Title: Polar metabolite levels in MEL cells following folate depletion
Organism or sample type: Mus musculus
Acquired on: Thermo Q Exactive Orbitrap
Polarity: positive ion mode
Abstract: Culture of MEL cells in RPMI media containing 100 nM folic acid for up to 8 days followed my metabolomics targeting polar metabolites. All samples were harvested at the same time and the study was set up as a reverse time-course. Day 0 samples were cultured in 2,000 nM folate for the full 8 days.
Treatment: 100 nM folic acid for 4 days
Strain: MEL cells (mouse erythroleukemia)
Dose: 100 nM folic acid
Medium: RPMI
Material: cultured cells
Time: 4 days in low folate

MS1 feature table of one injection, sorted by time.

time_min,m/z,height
7.87,620.436,7.2e4
7.87,153.051,6.1e4
7.87,214.099,5.9e4
7.89,417.209,1.3e5
7.91,224.059,1.8e5
7.91,247.057,5.5e4
7.91,406.072,5.5e4
7.95,832.113,1.3e5
7.95,218.113,9.5e4
7.95,128.953,8.9e4
7.95,146.118,7.2e4
7.95,171.132,7.0e4
7.95,359.204,5.8e4
7.95,302.136,5.6e4
7.96,405.570,1.8e5
7.98,257.027,1.6e5
7.98,261.144,1.4e5
7.98,371.113,1.1e5
7.98,253.129,7.7e4
7.98,90.014,5.9e4
7.98,457.191,5.7e4
7.98,416.555,5.4e4
8.02,380.148,8.9e4
8.04,366.133,4.4e5
8.04,350.101,7.6e4
8.06,266.069,6.3e5
8.06,246.097,5.1e5
8.06,401.114,2.5e5
8.06,274.187,1.1e5
8.06,199.623,8.8e4
8.06,161.038,8.0e4
8.06,951.153,7.1e4
8.06,383.103,6.9e4
8.10,213.123,5.0e5
8.10,89.035,2.8e5
8.10,234.097,2.5e5
8.10,362.086,8.2e4
8.10,177.087,7.2e4
8.10,192.087,6.0e4
8.10,234.982,6.0e4
8.10,247.166,5.4e4
8.10,236.014,5.3e4
8.14,198.089,4.5e5
8.14,147.022,2.1e5
8.14,139.018,1.2e5
8.14,277.179,6.5e4
8.14,166.097,5.7e4
8.16,417.040,1.0e5
8.18,194.118,4.0e5
8.18,249.108,9.6e4
8.18,464.373,6.5e4
8.18,248.124,5.5e4
8.18,171.186,5.5e4
8.22,245.042,1.0e5
8.22,355.234,9.5e4
8.22,243.108,8.6e4
8.22,252.053,7.4e4
8.22,286.212,6.0e4
8.22,136.022,5.4e4
8.23,357.213,9.0e4
8.25,172.067,7.1e5
8.25,188.035,1.3e5
8.25,224.113,9.4e4
8.25,149.027,7.0e4
8.25,218.987,6.2e4
8.29,238.180,6.0e4
8.33,236.150,2.0e5
8.33,261.108,1.9e5
8.33,247.129,1.2e5
8.33,950.932,1.2e5
8.33,207.124,5.7e4
8.33,429.208,5.5e4
8.35,380.112,2.6e5
8.35,402.094,1.6e5
8.35,406.131,1.1e5
8.35,425.170,9.5e4
8.35,288.119,8.0e4
8.37,950.822,1.6e5
8.37,243.097,1.5e5
8.37,951.044,9.7e4
8.37,384.150,8.2e4
8.41,203.103,4.4e5
8.41,164.995,2.8e5
8.41,291.021,2.1e5
8.41,285.013,1.7e5
8.41,98.984,1.6e5
8.41,351.031,1.1e5
8.41,256.979,1.1e5
8.41,168.077,8.5e4
8.41,273.054,8.3e4
8.41,373.013,5.7e4
8.43,258.073,8.3e4
8.45,230.042,4.0e5
8.45,173.021,3.9e5
8.45,234.997,1.7e5
8.45,666.132,1.3e5
8.45,246.001,6.6e4
8.45,335.158,5.3e4
8.49,260.160,3.8e5
8.49,230.027,2.6e5
